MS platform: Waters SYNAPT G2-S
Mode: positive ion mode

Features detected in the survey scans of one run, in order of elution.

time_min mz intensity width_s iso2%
0.27 314.342 1.4e3 20 -
0.32 365.107 1.9e3 15 -
0.32 197.165 1.3e3 12 -
0.42 328.205 1.2e3 23 -
0.70 271.153 5.7e3 15 -
0.91 548.900 1.8e3 29 -
0.91 148.977 1.5e3 17 -
0.96 410.284 3.6e3 20 -
0.96 124.076 1.7e3 52 -
0.96 609.282 1.4e3 29 -
1.19 441.320 5.5e3 9 -
1.19 406.270 1.8e3 38 -
1.19 965.718 1.5e3 26 -
1.29 600.468 2.2e3 23 -
1.29 519.380 1.7e3 43 -
1.34 442.192 1.6e3 61 -
1.44 325.272 1.7e3 52 -
1.52 563.407 2.5e3 44 -
1.52 534.053 2.3e3 26 -
1.52 95.086 1.6e3 20 -
1.57 312.167 1.7e3 29 -
1.57 577.369 1.5e3 18 -
1.62 263.237 1.4e3 17 -
1.67 354.205 1.6e3 15 -
1.72 676.422 1.8e3 32 -
1.72 421.340 1.7e3 24 -
1.72 1053.771 1.6e3 18 -
1.72 264.132 1.5e3 38 -
1.77 504.874 1.8e3 87 -
1.82 392.289 3.2e3 466 -
1.82 218.110 2.0e3 26 -
1.82 617.934 1.6e3 29 -
1.87 255.232 1.7e3 32 -
1.87 372.348 1.6e3 20 -
1.92 135.117 1.8e3 46 -
2.00 1009.745 1.7e3 32 -
2.00 864.525 1.6e3 84 -
2.00 471.332 1.6e3 41 -
2.00 661.959 1.6e3 34 -
2.05 483.878 1.7e3 29 -
2.10 590.423 1.8e3 43 -
2.15 482.861 2.1e3 64 -
2.25 471.309 1.7e3 84 -
2.30 243.122 1.8e3 67 -
2.30 526.887 1.8e3 12 -
2.30 121.101 1.7e3 35 -
2.35 533.340 1.6e3 20 -
2.40 288.252 1.9e3 64 -
2.40 312.167 1.9e3 26 -
2.40 218.121 1.8e3 32 -
2.48 301.215 1.7e3 35 -
2.53 133.101 1.7e3 41 -
2.53 95.086 1.7e3 49 -
2.53 314.341 1.6e3 29 -
2.63 186.185 1.6e3 32 -
2.68 1053.771 1.7e3 35 -
2.74 623.889 2.0e3 44 -
2.74 568.479 1.7e3 26 -
2.79 727.952 1.9e3 93 -
2.79 1013.677 1.5e3 17 -
2.84 171.118 1.9e3 73 -
2.84 513.321 1.7e3 37 -
3.02 352.254 1.7e3 23 -
3.07 312.167 2.3e3 46 -
3.07 475.365 2.3e3 78 -
3.12 109.076 1.8e3 142 -
3.12 180.113 1.6e3 23 -
3.17 421.341 1.8e3 29 -
3.22 133.101 1.9e3 26 -
3.32 121.101 1.9e3 44 -
3.37 551.346 2.6e3 113 -
3.45 1024.620 2.0e3 110 -
3.50 1040.631 2.3e3 58 -
3.55 683.973 2.4e3 58 -
3.55 864.525 2.2e3 20 -
3.60 648.437 3.6e3 463 -
3.60 629.457 3.6e3 391 -
3.60 590.423 2.4e3 72 -
3.60 1053.770 2.4e3 58 -
3.65 604.410 3.1e3 302 -
3.65 1082.803 2.9e3 87 -
3.65 1170.856 2.8e3 151 -
3.65 1097.796 2.6e3 128 -
3.65 568.477 2.5e3 84 -
3.65 617.932 2.2e3 75 -
3.70 519.386 4.7e3 219 -
3.70 749.037 4.0e3 113 -
3.70 744.582 3.5e3 536 -
3.70 650.968 3.5e3 157 -
3.70 475.365 3.3e3 286 -
3.70 736.488 2.8e3 273 -
3.70 548.900 2.8e3 128 -
3.70 536.402 2.7e3 61 -
3.70 572.933 2.7e3 128 -
3.70 921.691 2.4e3 122 -
3.70 758.500 2.4e3 81 -
3.70 95.086 2.3e3 254 -
3.70 496.420 2.3e3 96 -
3.75 628.955 4.3e3 122 -
3.75 713.973 4.0e3 165 -
3.75 360.324 4.0e3 226 -
3.75 594.946 3.8e3 200 -
3.75 533.717 3.3e3 165 -
3.75 519.042 3.0e3 213 -
3.75 483.877 2.9e3 105 -
3.75 756.534 2.9e3 73 -
3.75 1189.782 2.8e3 61 -
3.75 135.117 2.5e3 405 -
3.75 877.664 2.4e3 55 -
3.75 584.474 2.3e3 107 -
3.80 491.373 4.1e3 222 -
3.80 603.908 3.6e3 219 -
3.80 857.599 3.1e3 194 -
3.80 994.750 2.7e3 119 -
3.80 950.725 2.5e3 67 -
3.80 1141.822 2.5e3 52 -
3.80 482.860 2.5e3 84 -
3.80 339.289 2.2e3 23 -
3.85 612.504 2.9e3 93 -
3.85 452.850 2.9e3 90 -
3.85 836.589 2.7e3 104 -
3.85 672.981 2.7e3 87 -
3.85 394.303 2.6e3 212 -
3.85 504.873 2.5e3 84 -
3.85 925.624 2.4e3 32 -
3.93 548.728 3.6e3 96 -
3.93 1013.675 3.1e3 84 -
3.93 534.052 2.9e3 122 -
3.93 563.069 2.9e3 52 -
3.93 526.887 2.7e3 64 -
3.93 461.359 2.6e3 61 -
3.93 1101.730 2.5e3 70 -
3.93 1185.849 2.3e3 35 -
3.93 121.101 2.1e3 157 -
3.98 684.561 6.0e3 137 -
3.98 420.318 4.6e3 160 -
3.98 596.509 3.8e3 131 -
3.98 771.051 3.3e3 127 -
3.98 700.556 3.2e3 221 -
3.98 651.468 3.0e3 174 -
3.98 639.945 2.4e3 24 -
3.98 195.149 2.2e3 26 -
3.98 833.639 2.2e3 38 -
4.03 1009.744 2.6e3 87 -
4.03 1057.703 2.6e3 72 -
4.03 1145.756 2.4e3 78 -
4.03 618.433 2.3e3 58 -
4.03 503.308 2.2e3 227 -
4.03 706.487 2.1e3 63 -
4.03 172.095 2.0e3 23 -
4.08 640.535 4.2e3 131 -
4.08 548.393 4.0e3 119 -
4.08 626.421 3.4e3 361 -
4.08 735.986 3.1e3 197 -
4.08 1038.777 2.9e3 96 -
4.08 1126.830 2.8e3 81 -
4.08 509.324 2.5e3 171 -
4.08 757.999 2.4e3 82 -
4.08 969.651 2.2e3 41 -
4.13 427.283 3.1e3 286 -
4.13 965.717 2.6e3 113 -
4.13 150.027 2.6e3 359 -
4.13 371.055 2.6e3 353 -
4.13 469.357 2.5e3 46 -
4.13 695.499 2.3e3 41 -
4.18 497.378 4.5e3 148 -
4.18 607.441 4.5e3 372 -
4.18 814.575 3.7e3 148 -
4.18 552.483 3.3e3 134 -
4.18 581.894 2.7e3 200 -
4.18 477.305 2.7e3 152 -
4.18 493.349 2.6e3 93 -
4.18 226.180 2.6e3 321 -
4.18 57.070 2.5e3 127 -
4.18 662.460 2.4e3 78 -
4.18 460.277 2.3e3 229 -
4.18 311.313 2.2e3 61 -
4.18 936.568 1.9e3 23 -
4.23 474.863 4.9e3 168 -
4.23 528.405 4.5e3 191 -
4.23 773.617 4.3e3 151 -
4.23 447.346 3.4e3 337 -
4.23 729.591 3.2e3 133 -
4.23 656.529 2.9e3 148 -
4.23 504.365 2.5e3 95 -
4.23 740.463 2.1e3 35 -
4.23 473.291 2.1e3 81 -
4.28 705.511 2.3e3 58 -
4.33 261.148 3.3e3 428 -
4.33 353.266 2.2e3 180 -
4.33 289.253 2.0e3 58 -
4.41 293.174 2.9e3 408 -
4.41 359.217 2.2e3 35 -
4.41 327.078 2.1e3 35 -
4.46 421.333 3.1e3 104 -
4.46 449.364 2.6e3 154 -
4.51 289.179 2.4e3 113 -
4.51 565.854 2.1e3 21 -
4.51 996.603 2.1e3 58 -
4.56 141.164 3.2e3 168 -
4.61 365.161 2.2e3 41 -
4.66 609.281 2.9e3 440 -
4.66 447.404 2.3e3 84 -
4.72 226.216 2.3e3 75 -
4.72 717.464 2.0e3 35 -
4.72 517.312 1.9e3 32 -
4.77 521.380 2.2e3 122 -
4.77 169.117 2.2e3 207 -
4.77 555.354 2.0e3 23 -
4.77 231.251 1.9e3 52 -
4.77 453.210 1.8e3 46 -
4.82 172.170 2.1e3 52 -
4.82 328.176 1.9e3 32 -
4.82 568.477 1.9e3 40 -
4.82 848.516 1.8e3 29 -
4.89 456.316 5.8e3 356 -
4.89 327.252 2.2e3 64 -
4.89 892.541 1.9e3 23 -
4.95 584.473 1.8e3 75 -
5.00 470.332 4.6e3 273 -
5.00 271.153 1.8e3 17 -
5.05 242.284 2.2e3 270 -
5.10 74.097 2.4e3 434 -
5.10 908.550 2.0e3 46 -
5.15 486.305 3.1e3 194 -
5.15 1024.620 1.9e3 61 -
5.20 471.331 2.6e3 292 -
5.20 355.222 2.1e3 64 -
5.20 516.302 2.1e3 168 -
5.20 316.263 2.0e3 47 -
5.25 421.332 2.9e3 26 -
5.25 483.342 2.1e3 130 -
5.25 663.453 2.0e3 44 -
5.25 109.076 1.9e3 43 -
5.25 352.254 1.8e3 32 -
5.30 614.409 2.6e3 149 -
5.30 499.316 2.2e3 127 -
5.30 511.327 1.8e3 26 -
5.38 952.578 2.0e3 187 -
5.43 632.395 2.2e3 29 -
5.48 577.369 1.9e3 61 -
5.53 612.556 3.1e3 101 -
5.53 565.855 2.3e3 67 -
5.53 496.420 1.9e3 79 -
5.58 537.353 3.0e3 148 -
5.58 382.255 2.0e3 110 -
5.58 289.253 1.9e3 26 -
5.63 477.302 2.4e3 26 -
5.63 301.215 2.3e3 142 -
5.68 705.939 2.4e3 300 -
5.68 104.107 2.2e3 113 -
5.68 691.490 2.1e3 119 -
5.68 663.452 2.0e3 38 -
5.68 1040.630 1.9e3 21 -
5.68 271.153 1.8e3 24 -
5.68 316.263 1.8e3 29 -
5.73 638.571 3.8e3 116 -
5.78 778.046 3.1e3 285 -
5.78 533.340 2.1e3 136 -
5.78 596.509 1.9e3 29 -
5.78 149.132 1.8e3 43 -
5.78 727.951 1.7e3 23 -
5.86 465.339 3.4e3 302 -
5.86 393.209 2.1e3 113 -
5.86 717.464 1.8e3 47 -
5.91 194.118 3.0e3 177 -
5.91 394.304 1.9e3 26 -
5.91 327.078 1.9e3 154 -
5.91 533.717 1.8e3 38 -
5.96 267.158 2.3e3 314 -
5.96 437.207 1.8e3 20 -
6.01 513.324 2.2e3 148 -
6.01 219.138 1.9e3 21 -
6.06 489.314 2.3e3 32 -
6.06 799.557 2.2e3 110 -
6.11 719.947 2.2e3 52 -
6.11 579.863 2.0e3 35 -
6.16 152.989 2.3e3 99 -
6.21 241.203 2.3e3 55 -
6.21 225.179 2.1e3 180 -
6.21 600.467 2.1e3 113 -
6.21 421.326 2.0e3 35 -
6.26 355.283 2.8e3 376 -
6.34 121.966 2.1e3 163 -
6.34 517.312 1.8e3 23 -
6.39 494.566 5.0e3 101 -
6.39 277.217 2.1e3 81 -
6.39 416.373 2.0e3 46 -
6.39 421.343 2.0e3 72 -
6.39 651.466 1.8e3 20 -
6.44 601.876 2.3e3 264 -
6.44 350.304 2.1e3 64 -
6.49 735.987 2.1e3 75 -
6.49 848.516 1.9e3 15 -
6.54 109.076 2.1e3 154 -
6.54 689.426 2.1e3 70 -
6.54 441.325 2.0e3 26 -
6.54 664.587 2.0e3 21 -
6.54 328.176 1.9e3 38 -
6.59 216.129 2.1e3 183 -
6.59 421.336 2.1e3 34 -
6.59 533.717 2.1e3 44 -
6.59 610.383 2.0e3 55 -
6.59 355.222 1.9e3 37 -
6.59 908.552 1.9e3 26 -
6.65 565.388 2.3e3 98 -
6.65 980.594 2.2e3 171 -
6.65 409.381 2.0e3 81 -
6.70 519.383 2.9e3 29 -
6.70 756.535 2.4e3 134 -
6.75 540.447 2.5e3 361 -
6.82 194.119 2.9e3 67 -
6.82 565.855 2.2e3 137 -
6.82 57.070 2.0e3 32 -
6.82 513.889 2.0e3 32 -
6.82 339.289 1.9e3 17 -
6.88 481.296 2.1e3 113 -
6.88 198.186 1.9e3 41 -
6.88 675.501 1.7e3 29 -
6.93 427.283 2.3e3 131 -
6.98 610.578 3.8e3 15 -
6.98 489.360 2.3e3 303 -
6.98 289.253 2.2e3 171 -
6.98 454.848 1.9e3 58 -
6.98 740.464 1.8e3 49 -
7.03 577.367 2.0e3 23 -
7.08 603.908 2.5e3 206 -
7.08 719.947 2.1e3 96 -
7.08 689.425 2.1e3 47 -
7.13 848.516 1.8e3 23 -
7.18 112.095 2.1e3 40 -
7.18 139.051 1.9e3 35 -
7.23 273.167 2.7e3 328 -
7.23 497.373 2.1e3 35 -
7.23 651.468 2.1e3 61 -
7.23 735.985 1.9e3 20 -
7.31 513.325 2.1e3 110 -
7.31 654.411 2.0e3 151 -
7.31 171.118 1.9e3 23 -
7.36 610.384 2.3e3 70 -
7.36 363.310 2.3e3 264 -
7.36 892.542 2.1e3 206 -
7.36 416.373 2.1e3 29 -
7.36 421.336 2.1e3 32 -
7.41 355.223 1.9e3 43 -
7.46 312.168 2.3e3 267 -
7.46 133.101 2.3e3 148 -
7.46 534.052 2.0e3 32 -
7.46 460.277 2.0e3 72 -
7.51 569.379 2.3e3 96 -
7.51 104.107 2.3e3 133 -
7.51 551.345 2.2e3 186 -
7.51 121.966 2.1e3 90 -
7.51 496.421 2.0e3 128 -
7.56 241.203 2.3e3 116 -
7.56 600.467 2.0e3 119 -
7.61 453.211 2.0e3 55 -
7.61 481.293 1.9e3 23 -
7.61 727.952 1.8e3 26 -
7.66 519.381 2.5e3 76 -
7.66 546.398 2.2e3 162 -
7.66 579.863 2.1e3 119 -
7.71 996.604 2.1e3 46 -
7.79 469.356 1.9e3 20 -
7.79 155.047 1.8e3 29 -
7.79 650.967 1.8e3 26 -
7.84 545.344 2.2e3 119 -
7.84 271.154 1.9e3 20 -
7.94 118.123 2.3e3 292 -
7.94 249.185 2.1e3 154 -
7.94 393.209 2.1e3 104 -
7.94 653.442 2.1e3 44 -
7.94 612.504 1.8e3 20 -
7.99 524.604 3.2e3 76 -
7.99 477.307 2.3e3 139 -
7.99 584.474 2.0e3 133 -
8.09 437.206 1.8e3 32 -
8.14 693.622 5.0e3 102 -
8.14 654.603 2.9e3 87 -
8.14 623.888 2.4e3 245 -
8.14 105.954 2.2e3 17 -
8.19 590.424 2.4e3 299 -
8.19 952.579 2.0e3 23 -
8.27 617.886 2.3e3 58 -
8.27 171.118 1.9e3 23 -
8.32 596.509 2.1e3 29 -
8.32 1024.620 1.8e3 61 -
8.37 780.634 3.5e3 79 -
8.37 172.095 2.9e3 285 -
8.37 680.619 2.8e3 73 -
8.37 240.171 2.2e3 289 -
8.37 152.989 2.0e3 26 -
8.37 676.421 2.0e3 49 -
8.42 678.476 2.6e3 334 -
8.42 453.211 2.0e3 20 -
8.47 548.394 2.5e3 165 -
8.47 736.490 2.2e3 171 -
8.47 980.594 2.0e3 96 -
8.52 421.336 2.1e3 29 -
8.52 407.337 2.0e3 38 -
